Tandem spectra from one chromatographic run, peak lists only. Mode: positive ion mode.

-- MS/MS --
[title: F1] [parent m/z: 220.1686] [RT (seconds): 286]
m/e, norm. int.
220.167, 100
105.068, 18
122.093, 12
105.055, 9
99.078, 6
185.138, 3
97.993, 2
133.060, 2
116.104, 1
189.013, 1

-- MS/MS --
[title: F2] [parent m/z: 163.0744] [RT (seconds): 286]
m/e, norm. int.
163.076, 100
105.035, 27

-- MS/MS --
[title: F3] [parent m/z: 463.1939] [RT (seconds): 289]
m/e, norm. int.
463.193, 100
276.196, 13
461.310, 7
443.251, 5
170.075, 5
269.134, 4
445.268, 4
341.164, 4
461.254, 4
243.086, 4

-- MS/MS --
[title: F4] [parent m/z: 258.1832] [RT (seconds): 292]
m/e, norm. int.
258.184, 100
239.159, 11
105.073, 10
183.142, 9
106.071, 7
120.075, 7
239.192, 7
113.096, 6
173.050, 6
240.181, 6

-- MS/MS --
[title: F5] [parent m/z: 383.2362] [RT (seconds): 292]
m/e, norm. int.
381.221, 100
318.215, 99
195.097, 97
223.132, 81
319.223, 79
320.221, 72
381.164, 70
365.226, 69
335.230, 68
381.280, 65

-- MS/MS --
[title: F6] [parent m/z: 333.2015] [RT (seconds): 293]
m/e, norm. int.
333.202, 100
149.058, 21
297.237, 12
279.231, 10
331.197, 7
109.105, 5
173.119, 4
280.213, 4
258.167, 4
331.170, 3

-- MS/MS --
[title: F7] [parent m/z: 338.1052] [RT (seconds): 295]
m/e, norm. int.
338.107, 100
336.225, 17
319.217, 8
336.078, 6
195.103, 4
95.087, 4
336.102, 4
293.188, 4
320.235, 4
247.150, 3

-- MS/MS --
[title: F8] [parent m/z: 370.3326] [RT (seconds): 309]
m/e, norm. int.
370.333, 100
325.253, 20
368.245, 12
368.199, 10
165.102, 9
88.074, 9
307.233, 9
353.236, 8
163.079, 7
147.121, 7

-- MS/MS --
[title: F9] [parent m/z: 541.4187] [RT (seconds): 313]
m/e, norm. int.
541.418, 100
130.124, 20
148.059, 14
335.213, 12
149.062, 5
539.327, 4
130.053, 4
233.062, 3
538.414, 3
521.276, 3

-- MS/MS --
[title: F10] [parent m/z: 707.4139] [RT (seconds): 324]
m/e, norm. int.
149.059, 100
315.122, 25
150.062, 10
316.125, 5
315.064, 3

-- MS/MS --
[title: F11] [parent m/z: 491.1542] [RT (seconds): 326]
m/e, norm. int.
334.096, 100
475.102, 24
105.033, 20
149.057, 16
371.074, 10
335.093, 8
160.989, 7
389.091, 7
476.111, 6
285.067, 6

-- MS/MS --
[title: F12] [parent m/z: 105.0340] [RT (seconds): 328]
m/e, norm. int.
105.034, 100
105.008, 12
105.073, 5

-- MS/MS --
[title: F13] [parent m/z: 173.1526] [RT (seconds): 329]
m/e, norm. int.
173.150, 100
103.068, 12
99.046, 8
117.080, 7
83.051, 6
156.113, 6
118.089, 6
89.063, 5
111.112, 2

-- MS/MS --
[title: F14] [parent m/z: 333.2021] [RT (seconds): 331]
m/e, norm. int.
149.058, 100
333.201, 98
150.064, 15
105.033, 9
246.151, 6
279.218, 5
149.017, 4
315.110, 4
331.184, 3
219.138, 3

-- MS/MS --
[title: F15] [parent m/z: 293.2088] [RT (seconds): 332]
m/e, norm. int.
293.207, 100
277.221, 22
276.227, 8
275.205, 7
259.202, 6
189.108, 5
291.219, 5
147.117, 5
277.162, 5
91.053, 4

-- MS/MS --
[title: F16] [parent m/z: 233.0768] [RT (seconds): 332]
m/e, norm. int.
233.077, 100
133.103, 2
109.106, 2
207.158, 2
177.124, 2
147.071, 1
217.154, 1
175.122, 1
193.115, 1
217.197, 1

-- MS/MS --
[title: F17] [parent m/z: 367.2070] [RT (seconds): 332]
m/e, norm. int.
365.134, 100
207.094, 32
221.116, 19
195.096, 17
367.207, 10
365.228, 9
365.060, 8
349.233, 8
351.256, 7
351.234, 6

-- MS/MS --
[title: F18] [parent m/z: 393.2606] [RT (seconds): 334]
m/e, norm. int.
393.261, 100
391.239, 26
197.080, 9
391.178, 5
293.173, 4
373.221, 4
146.111, 4
229.152, 4
95.087, 4
222.033, 4

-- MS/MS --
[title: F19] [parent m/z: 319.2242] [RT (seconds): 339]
m/e, norm. int.
301.209, 100
303.226, 92
317.212, 90
151.065, 70
191.107, 51
291.200, 39
167.092, 36
201.118, 35
150.066, 34
220.169, 33

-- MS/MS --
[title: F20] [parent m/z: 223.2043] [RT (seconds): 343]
m/e, norm. int.
141.120, 100
123.115, 80
163.134, 62
125.097, 61
107.088, 56
168.128, 56
95.088, 55
189.060, 47
114.104, 45
207.096, 45

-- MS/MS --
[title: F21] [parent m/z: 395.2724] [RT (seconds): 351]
m/e, norm. int.
395.274, 100
393.262, 78
377.225, 19
393.217, 17
279.220, 16
85.023, 13
155.106, 13
375.280, 13
108.084, 12
377.281, 12

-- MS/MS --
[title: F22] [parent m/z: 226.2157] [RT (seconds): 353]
m/e, norm. int.
191.168, 100
127.103, 93
121.093, 76
207.133, 72
147.084, 71
100.078, 69
197.089, 68
156.053, 67
123.111, 65
141.067, 57

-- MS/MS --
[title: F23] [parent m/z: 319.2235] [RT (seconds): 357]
m/e, norm. int.
319.222, 100
301.212, 32
317.198, 20
127.078, 8
137.053, 7
317.162, 7
137.135, 6
166.070, 6
151.068, 5
149.064, 5

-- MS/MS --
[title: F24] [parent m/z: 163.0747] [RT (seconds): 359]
m/e, norm. int.
163.074, 100
105.035, 38

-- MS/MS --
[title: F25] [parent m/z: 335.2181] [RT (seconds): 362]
m/e, norm. int.
335.219, 100
247.138, 18
294.235, 15
277.208, 13
195.102, 10
317.211, 9
333.200, 9
295.218, 8
317.189, 8
121.107, 8

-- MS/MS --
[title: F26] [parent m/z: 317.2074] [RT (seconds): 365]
m/e, norm. int.
317.207, 100
149.060, 32
150.063, 8
315.185, 5
301.219, 3
301.185, 3
149.024, 3
169.090, 3
105.036, 2
231.176, 2

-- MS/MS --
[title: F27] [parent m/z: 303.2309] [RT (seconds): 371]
m/e, norm. int.
95.087, 100
91.055, 79
86.095, 72
267.209, 63
183.121, 56
191.041, 50
148.062, 48
119.087, 47
258.180, 43
181.081, 40

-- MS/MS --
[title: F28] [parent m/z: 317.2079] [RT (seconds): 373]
m/e, norm. int.
317.207, 100
149.058, 29
150.060, 5
105.032, 3
279.239, 2
263.233, 1
281.247, 1
279.195, 1
149.002, 1
297.245, 1

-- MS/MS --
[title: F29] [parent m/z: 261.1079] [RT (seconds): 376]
m/e, norm. int.
261.109, 100
245.198, 7
243.208, 4
133.101, 3
163.119, 3
235.251, 3
245.236, 3
119.078, 3
93.069, 2
244.227, 2

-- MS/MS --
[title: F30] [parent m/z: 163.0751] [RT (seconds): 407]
m/e, norm. int.
105.035, 100

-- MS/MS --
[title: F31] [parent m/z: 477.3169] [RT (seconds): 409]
m/e, norm. int.
335.214, 100
477.312, 90
247.131, 62
183.102, 18
317.207, 17
336.220, 15
167.068, 9
337.226, 8
248.126, 8
417.303, 6

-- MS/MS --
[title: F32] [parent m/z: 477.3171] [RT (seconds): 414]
m/e, norm. int.
477.318, 100
335.215, 98
247.132, 58
336.225, 30
183.101, 24
317.211, 18
475.307, 10
248.138, 9
283.173, 9
187.024, 9

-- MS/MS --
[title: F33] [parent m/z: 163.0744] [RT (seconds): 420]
m/e, norm. int.
163.071, 100
105.035, 26
107.090, 8
121.067, 4

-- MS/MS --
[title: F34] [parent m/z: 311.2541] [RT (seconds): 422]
m/e, norm. int.
311.253, 100
293.216, 14
309.235, 8
161.128, 7
209.895, 7
127.115, 7
277.209, 7
176.131, 6
159.136, 6
293.281, 6

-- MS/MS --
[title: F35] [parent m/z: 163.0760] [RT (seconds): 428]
m/e, norm. int.
163.073, 100
105.031, 51
84.969, 5

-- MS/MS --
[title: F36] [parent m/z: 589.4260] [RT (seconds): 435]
m/e, norm. int.
589.426, 100
277.215, 14
282.273, 6
587.404, 6
411.355, 6
247.122, 5
339.286, 5
279.232, 5
412.375, 5
587.340, 4

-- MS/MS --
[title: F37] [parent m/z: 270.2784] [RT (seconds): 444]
m/e, norm. int.
270.278, 100
251.237, 37
233.226, 36
214.191, 16
99.113, 16
251.195, 13
254.244, 13
163.152, 13
209.204, 13
177.163, 11

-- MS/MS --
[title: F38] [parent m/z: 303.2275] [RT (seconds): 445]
m/e, norm. int.
303.224, 100
145.086, 28
283.216, 20
285.227, 17
95.059, 17
221.145, 16
89.010, 16
201.119, 14
89.023, 12
117.067, 12

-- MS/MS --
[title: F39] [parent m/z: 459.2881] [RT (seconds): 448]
m/e, norm. int.
199.026, 100
457.351, 91
273.095, 74
385.218, 36
401.213, 26
217.034, 26
441.319, 19
127.040, 19
249.124, 19
313.213, 19

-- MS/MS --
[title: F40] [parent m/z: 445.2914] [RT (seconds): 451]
m/e, norm. int.
301.212, 100
302.218, 21
443.340, 9
443.314, 8
167.064, 3
427.343, 3
303.229, 3

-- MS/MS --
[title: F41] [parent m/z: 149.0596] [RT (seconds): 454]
m/e, norm. int.
149.061, 100
91.055, 10

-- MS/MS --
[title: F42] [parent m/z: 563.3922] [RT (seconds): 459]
m/e, norm. int.
563.395, 100
207.134, 74
298.134, 38
207.096, 38
267.151, 37
251.122, 29
561.394, 24
325.194, 21
249.128, 19
165.091, 16

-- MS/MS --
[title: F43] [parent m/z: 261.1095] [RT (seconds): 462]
m/e, norm. int.
95.084, 100
107.086, 88
95.055, 81
147.121, 77
245.219, 56

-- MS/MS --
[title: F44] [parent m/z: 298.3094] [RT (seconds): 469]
m/e, norm. int.
279.234, 100
183.137, 59
296.282, 45
216.165, 41
83.073, 39
209.126, 39
255.228, 35
257.207, 35
186.117, 35
95.088, 31

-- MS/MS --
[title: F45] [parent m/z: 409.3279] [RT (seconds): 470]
m/e, norm. int.
191.109, 100
165.091, 97
293.205, 92
265.175, 90
409.323, 88
233.153, 84
177.087, 82
321.244, 63
99.120, 58
307.232, 56

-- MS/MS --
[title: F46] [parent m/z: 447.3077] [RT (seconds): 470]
m/e, norm. int.
303.230, 100
304.228, 19
445.234, 18
445.359, 10
445.306, 7
167.066, 7
447.310, 6
445.179, 6
304.179, 5
389.168, 5

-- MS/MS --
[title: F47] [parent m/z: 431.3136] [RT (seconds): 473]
m/e, norm. int.
431.314, 100
413.373, 61
222.184, 30
429.316, 21
395.368, 16
414.392, 16
396.363, 15
201.162, 14
166.087, 14
396.338, 13

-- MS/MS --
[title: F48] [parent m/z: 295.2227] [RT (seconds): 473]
m/e, norm. int.
277.216, 100
189.114, 48
179.144, 47
99.077, 45
95.092, 33
293.145, 28
237.212, 25
243.214, 25
189.171, 25
293.245, 24

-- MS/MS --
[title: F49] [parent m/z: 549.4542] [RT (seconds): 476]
m/e, norm. int.
295.226, 100
277.215, 88
337.109, 40
195.134, 37
189.112, 31
278.222, 30
277.188, 30
531.447, 22
547.332, 19
546.372, 19

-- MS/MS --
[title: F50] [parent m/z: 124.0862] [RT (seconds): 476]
m/e, norm. int.
124.087, 100
123.108, 11
124.206, 4

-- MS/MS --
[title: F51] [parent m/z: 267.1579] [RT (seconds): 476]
m/e, norm. int.
267.155, 100
249.132, 35
95.047, 17
265.131, 17
251.199, 14

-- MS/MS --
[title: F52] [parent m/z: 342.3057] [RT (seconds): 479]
m/e, norm. int.
163.075, 100
265.252, 91
247.238, 29
95.085, 18
323.300, 16
150.134, 15
97.100, 11
191.164, 11
105.019, 9
111.119, 8

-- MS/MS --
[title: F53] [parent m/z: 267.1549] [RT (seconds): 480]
m/e, norm. int.
267.153, 100
121.095, 27
265.243, 15
245.241, 13
125.100, 11
109.108, 8
249.244, 8
249.148, 7
197.130, 6

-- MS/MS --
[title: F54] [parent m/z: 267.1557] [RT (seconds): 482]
m/e, norm. int.
267.153, 100
181.160, 15
122.103, 13
182.166, 13
99.066, 11
247.229, 9
211.104, 9
96.092, 9
251.199, 8
153.115, 7

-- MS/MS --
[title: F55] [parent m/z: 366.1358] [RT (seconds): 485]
m/e, norm. int.
366.141, 100
98.106, 9
227.198, 9
243.081, 8
113.061, 8
143.089, 7
97.063, 7
178.156, 7
183.181, 7
145.101, 6

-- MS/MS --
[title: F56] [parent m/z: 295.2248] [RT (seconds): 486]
m/e, norm. int.
277.211, 100
295.221, 59
151.109, 38
99.084, 36
157.101, 31
189.112, 29
278.216, 26
200.903, 24
152.118, 23
265.211, 22

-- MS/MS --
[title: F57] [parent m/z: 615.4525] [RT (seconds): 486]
m/e, norm. int.
615.453, 100
613.455, 17
335.217, 13
317.215, 11
336.217, 10
613.391, 7
315.189, 7
367.283, 7
339.253, 6
303.189, 6

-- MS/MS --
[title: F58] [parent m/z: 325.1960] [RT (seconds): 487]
m/e, norm. int.
325.200, 100
265.254, 19
285.261, 7
247.252, 7
111.109, 6
117.048, 6
283.242, 5
269.119, 5
109.098, 5
213.189, 5

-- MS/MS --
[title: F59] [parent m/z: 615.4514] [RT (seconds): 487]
m/e, norm. int.
615.458, 100
335.215, 70
336.221, 21
613.422, 19
333.203, 19
613.461, 19
189.104, 17
317.213, 13
196.127, 13
351.257, 12

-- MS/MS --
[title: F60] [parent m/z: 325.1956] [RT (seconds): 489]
m/e, norm. int.
325.195, 100
285.276, 27
267.267, 26
286.263, 7
95.081, 6
109.104, 5
91.051, 4
256.261, 4
173.985, 4
157.062, 4

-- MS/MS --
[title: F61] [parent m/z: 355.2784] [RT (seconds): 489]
m/e, norm. int.
355.282, 100
121.072, 12
155.165, 12
265.254, 12
96.089, 11
353.210, 11
246.245, 11
251.230, 11
321.155, 11
331.298, 10

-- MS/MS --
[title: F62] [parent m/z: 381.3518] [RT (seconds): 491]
m/e, norm. int.
381.347, 100
159.119, 17
105.070, 15
227.182, 14
255.209, 13
161.138, 12
188.148, 10
147.109, 8
241.194, 7
171.126, 7

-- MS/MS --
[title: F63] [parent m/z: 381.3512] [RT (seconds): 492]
m/e, norm. int.
381.347, 100
145.102, 32
161.132, 27
133.094, 19
379.345, 19
180.188, 19
177.155, 17
199.148, 17
297.257, 16
182.145, 15

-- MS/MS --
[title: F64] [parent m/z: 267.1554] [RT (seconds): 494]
m/e, norm. int.
267.155, 100
119.073, 17
111.062, 13
93.069, 12
213.107, 10
251.195, 9
265.231, 6

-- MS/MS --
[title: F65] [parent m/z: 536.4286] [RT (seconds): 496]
m/e, norm. int.
533.375, 100
242.211, 86
224.199, 82
534.385, 58
282.276, 41
258.205, 35
256.185, 33
243.225, 21
295.224, 20
242.169, 17

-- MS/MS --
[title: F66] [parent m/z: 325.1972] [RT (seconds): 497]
m/e, norm. int.
325.197, 100
256.266, 23
265.256, 18
151.071, 15
270.293, 13
213.162, 12
217.081, 11
256.298, 11
107.089, 11
199.137, 11

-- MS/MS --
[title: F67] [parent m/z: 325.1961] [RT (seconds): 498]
m/e, norm. int.
325.193, 100
277.249, 10
129.128, 9
270.279, 9
265.231, 8
182.080, 8
228.246, 8
265.250, 7
285.279, 7
161.124, 7

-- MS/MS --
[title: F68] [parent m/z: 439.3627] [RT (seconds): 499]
m/e, norm. int.
155.108, 100
419.348, 76
421.378, 57
189.169, 48
408.347, 47
233.185, 46
420.349, 44
420.300, 43
227.160, 42
287.244, 42

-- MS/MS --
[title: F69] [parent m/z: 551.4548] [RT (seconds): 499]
m/e, norm. int.
277.218, 100
295.214, 81
179.145, 59
239.239, 55
551.461, 43
177.128, 34
195.144, 31
196.137, 28
137.134, 26
189.117, 26

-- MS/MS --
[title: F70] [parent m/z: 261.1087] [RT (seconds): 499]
m/e, norm. int.
261.110, 100
242.142, 4

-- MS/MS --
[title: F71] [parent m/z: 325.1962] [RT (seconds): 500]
m/e, norm. int.
325.194, 100
91.051, 13
183.824, 12
323.168, 10
256.269, 10
182.157, 10
227.196, 10
257.271, 9
323.149, 9
289.255, 8

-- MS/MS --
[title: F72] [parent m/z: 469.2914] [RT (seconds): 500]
m/e, norm. int.
469.287, 100
168.141, 53
161.132, 15
185.118, 14
467.391, 14
301.214, 13
402.278, 13
450.371, 13
169.097, 12
224.203, 11

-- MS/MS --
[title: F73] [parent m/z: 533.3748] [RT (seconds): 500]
m/e, norm. int.
533.380, 100
531.361, 14
215.170, 12
340.254, 9
245.100, 9
517.321, 9
93.070, 8
240.229, 8
193.117, 8
135.113, 8

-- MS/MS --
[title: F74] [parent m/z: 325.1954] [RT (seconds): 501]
m/e, norm. int.
325.193, 100
171.137, 11
195.179, 11
286.291, 11
256.249, 9
127.146, 9
219.203, 9
265.168, 9
307.292, 9
88.070, 8

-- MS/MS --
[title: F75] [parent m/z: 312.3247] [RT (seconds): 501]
m/e, norm. int.
312.327, 100
295.178, 10
310.312, 8
223.179, 7
254.250, 6
275.192, 5
254.926, 5
293.209, 5
293.225, 4
278.180, 4

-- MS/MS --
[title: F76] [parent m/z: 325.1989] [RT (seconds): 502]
m/e, norm. int.
325.199, 100
213.185, 10
305.171, 7
199.148, 6
165.113, 5
147.121, 5
167.124, 5
145.104, 4
152.155, 4
224.210, 4

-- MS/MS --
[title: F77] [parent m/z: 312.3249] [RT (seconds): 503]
m/e, norm. int.
293.211, 100
223.126, 37
140.109, 36
275.198, 34
181.127, 25
205.196, 23
165.081, 21
193.136, 20
295.204, 20
195.145, 19

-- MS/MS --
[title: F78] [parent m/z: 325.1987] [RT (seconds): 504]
m/e, norm. int.
325.201, 100
109.094, 16
269.139, 15
128.114, 12
323.177, 11
256.270, 10
121.036, 10
171.085, 9
323.263, 9
255.129, 7

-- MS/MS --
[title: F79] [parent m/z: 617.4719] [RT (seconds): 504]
m/e, norm. int.
617.469, 100
335.218, 37
615.461, 15
615.430, 13
336.225, 10
317.205, 6
615.358, 5
319.229, 4
427.358, 4
273.208, 4

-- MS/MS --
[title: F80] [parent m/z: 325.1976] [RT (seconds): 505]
m/e, norm. int.
325.195, 100
83.089, 19
110.107, 14
144.115, 13
97.079, 10
214.200, 9
185.122, 8
256.260, 8
284.304, 7
323.243, 7

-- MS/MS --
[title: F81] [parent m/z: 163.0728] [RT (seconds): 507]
m/e, norm. int.
163.068, 100
163.110, 28
162.107, 14

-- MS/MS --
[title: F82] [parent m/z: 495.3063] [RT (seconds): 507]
m/e, norm. int.
495.308, 100
195.139, 17
157.091, 17
211.149, 17
210.194, 15
151.116, 12
439.284, 12
223.134, 11
242.190, 10
492.400, 10

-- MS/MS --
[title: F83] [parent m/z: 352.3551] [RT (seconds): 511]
m/e, norm. int.
352.356, 100
350.341, 49
184.165, 9
198.170, 8
239.219, 7
112.065, 7
99.045, 6
311.262, 6
240.242, 6
350.215, 6

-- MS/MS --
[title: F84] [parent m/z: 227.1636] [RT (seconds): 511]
m/e, norm. int.
209.141, 100
151.117, 68
155.080, 68
150.063, 59
148.077, 51
158.968, 41
227.164, 41

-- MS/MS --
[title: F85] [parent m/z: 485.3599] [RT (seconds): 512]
m/e, norm. int.
485.359, 100
483.346, 21
483.302, 8
210.173, 5
466.428, 4
483.203, 3
483.434, 3
183.099, 3
464.318, 2
230.155, 2

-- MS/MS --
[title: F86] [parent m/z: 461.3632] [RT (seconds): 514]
m/e, norm. int.
461.360, 100
233.150, 27
289.268, 26
355.326, 25
419.346, 25
167.065, 25
97.101, 24
445.286, 24
139.074, 23
417.391, 23

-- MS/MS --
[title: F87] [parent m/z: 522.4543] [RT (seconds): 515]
m/e, norm. int.
224.200, 100
504.450, 46
242.216, 39
260.217, 24
225.199, 18
461.355, 15
520.414, 12
505.440, 11
240.196, 10
519.396, 10

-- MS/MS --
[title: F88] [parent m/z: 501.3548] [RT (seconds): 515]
m/e, norm. int.
501.351, 100
481.398, 41
499.377, 31
245.241, 26
293.213, 25
375.284, 23
175.014, 22
218.058, 21
261.093, 21
498.443, 20

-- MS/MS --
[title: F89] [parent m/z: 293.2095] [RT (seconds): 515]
m/e, norm. int.
151.112, 100
163.113, 71
95.051, 63
97.060, 57
275.191, 55
209.158, 53
174.139, 47
173.127, 42
277.204, 42
152.113, 41

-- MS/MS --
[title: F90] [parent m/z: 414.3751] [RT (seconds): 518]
m/e, norm. int.
414.379, 100
105.063, 30
412.273, 23
148.070, 18
130.118, 18
192.173, 16
193.184, 14
97.105, 14
381.166, 13
112.039, 13

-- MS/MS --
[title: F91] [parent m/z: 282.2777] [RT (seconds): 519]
m/e, norm. int.
165.123, 100
265.249, 93
181.039, 91
128.104, 90
217.160, 83
245.227, 81
123.116, 80
163.147, 72
157.131, 70
141.125, 67

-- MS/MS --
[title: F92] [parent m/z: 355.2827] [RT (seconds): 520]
m/e, norm. int.
355.284, 100
284.291, 37
353.358, 33
285.287, 19
245.054, 12
142.100, 11
284.245, 10
265.201, 10
226.222, 9
353.241, 9

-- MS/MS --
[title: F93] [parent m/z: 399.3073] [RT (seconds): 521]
m/e, norm. int.
295.323, 100
255.202, 84
117.069, 57
183.135, 55
294.269, 49
167.169, 47
339.363, 44
147.069, 39
338.103, 36
147.057, 33

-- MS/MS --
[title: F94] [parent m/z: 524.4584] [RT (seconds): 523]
m/e, norm. int.
242.211, 100
224.203, 88
260.216, 47
524.456, 31
506.454, 22
242.176, 20
507.464, 20
507.426, 15
224.163, 15
243.200, 14

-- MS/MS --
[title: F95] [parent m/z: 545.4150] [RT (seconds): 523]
m/e, norm. int.
545.418, 100
337.105, 25
323.287, 19
291.190, 19
82.076, 14
292.206, 14
189.097, 13
380.388, 13
406.254, 13
526.433, 13

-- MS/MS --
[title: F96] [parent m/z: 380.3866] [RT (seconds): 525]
m/e, norm. int.
380.384, 100
324.290, 6
95.087, 6
226.258, 6
170.158, 5
297.894, 4
88.110, 4
171.158, 4
184.141, 4
125.131, 4

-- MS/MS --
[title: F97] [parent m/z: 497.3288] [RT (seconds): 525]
m/e, norm. int.
497.324, 100
237.245, 6
147.101, 6
478.301, 6
494.250, 5
153.073, 5
174.999, 5
287.945, 5
241.145, 5
241.218, 5

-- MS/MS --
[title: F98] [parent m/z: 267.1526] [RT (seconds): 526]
m/e, norm. int.
267.153, 100
249.125, 20
209.120, 14
155.077, 5

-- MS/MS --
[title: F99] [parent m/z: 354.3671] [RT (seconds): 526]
m/e, norm. int.
352.350, 100
352.295, 20
156.125, 16
335.245, 13
198.163, 9
336.279, 9
282.273, 8
184.169, 6
284.262, 5

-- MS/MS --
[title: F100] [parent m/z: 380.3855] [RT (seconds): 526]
m/e, norm. int.
380.386, 100
229.121, 7
258.150, 7
363.329, 6
149.130, 6
184.176, 6
198.184, 5
362.260, 5
170.065, 5
201.167, 5

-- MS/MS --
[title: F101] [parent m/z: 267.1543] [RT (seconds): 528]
m/e, norm. int.
267.154, 100
151.078, 16
251.199, 12
223.218, 11
250.211, 8
224.120, 6

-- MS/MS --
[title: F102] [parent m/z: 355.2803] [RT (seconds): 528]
m/e, norm. int.
355.278, 100
353.365, 22
222.061, 13
353.278, 11
279.238, 8
353.236, 7
184.161, 5
284.299, 5
336.219, 4

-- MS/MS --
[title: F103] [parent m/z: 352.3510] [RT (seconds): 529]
m/e, norm. int.
128.110, 100
282.272, 82
198.189, 77
320.296, 72
296.276, 56
336.381, 56
324.312, 49
350.765, 30

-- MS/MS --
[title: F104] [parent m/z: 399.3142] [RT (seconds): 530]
m/e, norm. int.
208.092, 100
381.337, 99
161.133, 85
209.171, 68
299.167, 51
295.154, 29
183.124, 18

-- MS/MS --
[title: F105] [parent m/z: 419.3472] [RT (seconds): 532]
m/e, norm. int.
419.352, 100
364.320, 12
109.105, 11
332.156, 10
135.059, 10
177.083, 9
402.283, 8
417.205, 8
417.331, 7
417.429, 7

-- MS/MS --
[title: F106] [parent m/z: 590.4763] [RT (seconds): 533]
m/e, norm. int.
590.474, 100
192.137, 32
210.145, 22
290.200, 19
211.123, 16
397.239, 15
233.155, 13
587.442, 13
312.220, 13
335.261, 12

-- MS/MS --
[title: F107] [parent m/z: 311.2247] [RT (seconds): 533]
m/e, norm. int.
293.199, 100
275.195, 47
211.142, 44
82.069, 40
95.088, 37
294.217, 37
139.115, 34
295.147, 28
291.207, 26
309.164, 25

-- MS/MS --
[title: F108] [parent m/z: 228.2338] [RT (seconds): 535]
m/e, norm. int.
228.232, 100
149.043, 23
158.977, 17
209.101, 16
209.149, 15
167.068, 14
89.115, 14
157.126, 12
210.222, 11
127.101, 5

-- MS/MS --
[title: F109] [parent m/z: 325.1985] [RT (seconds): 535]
m/e, norm. int.
325.200, 100
183.109, 9
263.847, 7
159.092, 5
256.879, 5
307.250, 4
211.159, 4
323.246, 4
139.066, 4
257.271, 3

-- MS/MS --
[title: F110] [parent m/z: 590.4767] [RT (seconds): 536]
m/e, norm. int.
211.132, 100
308.222, 55
290.219, 36
588.463, 31
192.135, 23
293.203, 23
375.272, 22
156.141, 20
309.240, 19
115.110, 18

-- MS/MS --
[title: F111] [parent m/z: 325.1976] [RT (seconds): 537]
m/e, norm. int.
325.198, 100
323.181, 26
95.087, 8
264.143, 8
305.127, 8
306.317, 8
172.146, 8
207.129, 8
194.062, 7
221.120, 6

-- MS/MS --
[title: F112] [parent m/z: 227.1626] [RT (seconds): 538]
m/e, norm. int.
210.169, 100
111.085, 97
125.054, 96
186.189, 94
200.203, 85
227.166, 36

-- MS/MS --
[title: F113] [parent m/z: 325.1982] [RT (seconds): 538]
m/e, norm. int.
325.199, 100
173.131, 14
270.134, 10
138.970, 9
179.107, 9
226.098, 8
256.251, 7
269.133, 7
305.113, 7
323.157, 6

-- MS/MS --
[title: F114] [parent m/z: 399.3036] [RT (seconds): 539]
m/e, norm. int.
397.344, 100
135.116, 72
97.042, 55
310.211, 50
267.283, 47
115.110, 45
183.110, 44
184.166, 43
277.121, 35
380.400, 33

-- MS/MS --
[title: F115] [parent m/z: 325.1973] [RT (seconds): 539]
m/e, norm. int.
325.199, 100
109.089, 7
129.047, 7
138.002, 6
265.234, 6
217.150, 6
111.081, 6
307.251, 6
233.165, 6
255.238, 5

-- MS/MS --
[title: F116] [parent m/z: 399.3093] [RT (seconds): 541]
m/e, norm. int.
399.306, 100
397.278, 18
163.079, 15
81.068, 15
161.118, 14
102.053, 14
123.109, 11
383.330, 11
251.207, 10
309.203, 10

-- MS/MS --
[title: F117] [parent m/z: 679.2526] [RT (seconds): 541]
m/e, norm. int.
365.132, 100
337.100, 52
338.110, 21
366.140, 19
394.291, 12
676.524, 10
395.297, 6
163.066, 6
424.348, 5
263.222, 5

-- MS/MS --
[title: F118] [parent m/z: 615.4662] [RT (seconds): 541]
m/e, norm. int.
615.461, 100
333.202, 60
341.262, 29
334.205, 19
613.485, 19
175.155, 17
259.201, 14
341.299, 13
388.233, 12
313.289, 11

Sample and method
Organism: Homo sapiens
MS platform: maXis
Sample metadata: material: skin swab; method: reverse phase C18, positive ESI, maXis II; extract: 80% methanol; treatment: decomposition of donor body outdoors; clinical group: deceased
Study: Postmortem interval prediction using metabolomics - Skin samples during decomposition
